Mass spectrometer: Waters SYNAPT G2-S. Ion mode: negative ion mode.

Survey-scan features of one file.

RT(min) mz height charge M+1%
0.14 498.820 6.5e2 - -
0.22 308.894 4.0e2 - -
0.27 195.909 6.1e2 - -
0.29 602.829 6.8e2 - -
0.34 162.893 5.6e2 - -
0.34 262.894 4.3e2 - -
0.37 588.895 9.2e2 - -
0.45 634.799 4.1e2 - -
0.51 362.852 6.5e2 - -
0.60 290.893 4.3e2 - -
0.64 157.012 4.6e2 - -
0.65 186.873 1.1e3 - -
0.65 156.896 4.6e2 - -
0.67 300.048 3.8e3 1 12
0.67 231.027 8.3e2 - -
0.67 424.821 5.8e2 - -
0.69 201.802 4.1e3 - -
0.69 213.017 2.0e3 - -
0.69 158.847 9.3e2 - -
0.69 167.997 7.9e2 - -
0.69 259.022 6.1e2 - -
0.71 211.001 2.0e3 - -
0.71 152.996 1.8e3 - -
0.71 229.012 1.7e3 - -
0.71 96.970 1.3e3 - -
0.71 259.895 5.9e2 - -
0.72 324.093 3.5e3 - -
0.72 124.991 3.2e3 - -
0.72 136.008 1.9e3 - -
0.72 284.043 1.7e3 - -
0.72 214.049 1.7e3 - -
0.72 355.087 1.3e3 - -
0.72 274.056 1.2e3 - -
0.72 236.077 7.4e2 - -
0.74 101.025 4.0e3 - -
0.74 168.014 3.7e3 - -
0.74 217.030 3.5e3 - -
0.74 610.165 3.4e3 - -
0.74 211.082 3.2e3 - -
0.74 376.101 2.9e3 - -
0.74 80.965 2.7e3 - -
0.74 564.996 2.7e3 - -
0.74 268.049 2.5e3 - -
0.74 242.079 2.2e3 - -
0.74 254.034 2.2e3 - -
0.74 106.981 2.1e3 - -
0.74 181.029 2.0e3 - -
0.74 87.009 1.9e3 - -
0.74 71.014 1.5e3 - -
0.74 596.025 1.3e3 - -
0.74 132.030 1.0e3 - -
0.74 59.014 1.0e3 - -
0.74 85.030 8.5e2 - -
0.77 460.167 4.2e3 - -
0.77 275.032 3.4e3 - -
0.77 503.161 3.1e3 - -
0.77 202.036 2.6e3 - -
0.77 487.177 2.5e3 - -
0.77 325.032 2.4e3 - -
0.77 181.071 1.8e3 - -
0.77 164.037 1.8e3 - -
0.77 650.213 1.8e3 - -
0.77 113.025 1.8e3 - -
0.77 127.052 1.6e3 - -
0.77 473.160 1.5e3 - -
0.77 119.035 1.5e3 - -
0.77 149.046 1.4e3 - -
0.77 298.022 1.3e3 - -
0.77 282.028 1.0e3 - -
0.77 507.153 9.6e2 - -
0.77 131.035 9.2e2 - -
0.77 405.115 7.2e2 - -
0.79 187.072 4.1e3 - -
0.79 369.099 3.4e3 - -
0.79 217.083 3.0e3 - -
0.79 465.101 2.5e3 - -
0.79 250.039 2.5e3 - -
0.79 194.013 1.8e3 - -
0.79 139.985 1.8e3 - -
0.79 743.022 1.8e3 - -
0.79 342.048 1.8e3 - -
0.79 493.050 1.7e3 - -
0.79 111.020 1.6e3 - -
0.79 182.046 1.5e3 - -
0.79 302.040 1.4e3 - -
0.79 418.100 1.4e3 - -
0.79 272.076 1.3e3 - -
0.79 568.155 8.9e2 - -
0.79 321.129 8.6e2 - -
0.79 445.121 8.5e2 - -
0.79 451.027 8.1e2 - -
0.79 404.104 7.7e2 - -
0.79 447.061 7.6e2 - -
0.79 280.102 6.7e2 - -
0.79 328.069 6.3e2 - -
0.79 391.101 5.5e2 - -
0.80 272.088 4.0e3 - -
0.80 298.069 3.4e3 - -
0.80 159.030 2.8e3 - -
0.80 210.044 2.7e3 - -
0.80 170.046 2.3e3 - -
0.80 580.970 1.9e3 - -
0.80 601.137 1.8e3 - -
0.80 411.107 1.7e3 - -
0.80 147.030 1.5e3 - -
0.80 163.040 1.5e3 - -
0.80 288.975 1.4e3 - -
0.80 307.114 1.4e3 - -
0.80 433.974 8.8e2 - -
0.80 305.067 8.4e2 - -
0.80 354.060 7.4e2 - -
0.82 102.056 4.0e3 - -
0.82 593.192 3.5e3 - -
0.82 293.042 2.8e3 - -
0.82 333.093 1.9e3 - -
0.82 265.084 1.8e3 - -
0.82 196.072 1.5e3 - -
0.82 131.046 1.2e3 - -
0.82 155.046 1.1e3 - -
0.82 160.061 9.4e2 - -
0.82 258.057 8.8e2 - -
0.84 230.065 4.2e3 - -
0.84 145.062 3.4e3 - -
0.84 216.049 3.0e3 - -
0.84 118.051 2.6e3 - -
0.84 251.994 2.5e3 - -
0.84 240.050 1.7e3 - -
0.84 104.036 1.7e3 - -
0.84 254.066 9.1e2 - -
0.84 218.011 8.0e2 - -
0.84 283.264 6.1e2 - -
0.85 228.086 3.7e3 - -
0.85 191.995 2.0e3 - -
0.85 257.112 1.7e3 - -
0.85 352.987 1.2e3 - -
0.85 88.041 1.0e3 - -
0.85 186.040 9.8e2 - -
0.85 215.053 7.4e2 - -
0.85 214.070 6.7e2 - -
0.85 248.052 6.4e2 - -
0.85 93.046 6.2e2 - -
0.87 292.986 3.4e3 - -
0.87 308.960 3.1e3 - -
0.87 242.100 2.8e3 - -
0.87 224.999 2.7e3 - -
0.87 172.986 2.1e3 - -
0.87 376.947 1.9e3 - -
0.87 392.921 1.9e3 - -
0.87 324.934 1.7e3 - -
0.87 240.972 1.4e3 - -
0.87 216.031 1.1e3 - -
0.87 444.934 1.0e3 - -
0.87 560.843 8.4e2 - -
0.87 320.033 7.0e2 - -
0.87 114.056 6.8e2 - -
0.87 764.802 6.7e2 - -
0.87 644.806 6.2e2 - -
0.87 292.001 6.1e2 - -
0.87 102.957 5.5e2 - -
0.89 145.098 3.3e3 - -
0.89 176.044 3.2e3 - -
0.89 116.072 3.1e3 - -
0.89 184.059 2.6e3 - -
0.89 213.085 1.6e3 - -
0.89 334.049 1.4e3 - -
0.89 460.907 1.3e3 - -
0.89 137.036 1.3e3 - -
0.89 544.868 1.3e3 - -
0.89 260.006 1.2e3 - -
0.89 476.883 1.2e3 - -
0.89 628.830 1.1e3 - -
0.89 528.896 9.2e2 - -
0.89 612.855 9.1e2 - -
0.89 408.895 8.8e2 - -
0.89 696.817 8.6e2 - -
0.89 131.083 8.2e2 - -
0.89 411.953 7.5e2 - -
0.89 932.724 5.9e2 - -
0.89 170.043 5.6e2 - -
0.89 596.882 5.5e2 - -
0.89 336.007 5.2e2 - -
0.89 136.052 5.1e2 - -
0.89 638.817 4.9e2 - -
0.89 110.073 4.9e2 - -
0.91 128.960 4.1e3 - -
0.91 400.908 4.0e3 - -
0.91 484.869 4.0e3 - -
0.91 432.856 4.0e3 - -
0.91 568.830 3.6e3 - -
0.91 364.869 3.6e3 - -
0.91 584.804 3.4e3 - -
0.91 516.816 3.4e3 - -
0.91 736.752 3.2e3 - -
0.91 652.791 3.0e3 - -
0.91 820.713 3.0e3 - -
0.91 668.765 2.8e3 - -
0.91 804.739 2.6e3 - -
0.91 636.818 2.3e3 - -
0.91 552.856 2.3e3 - -
0.91 244.032 2.2e3 - -
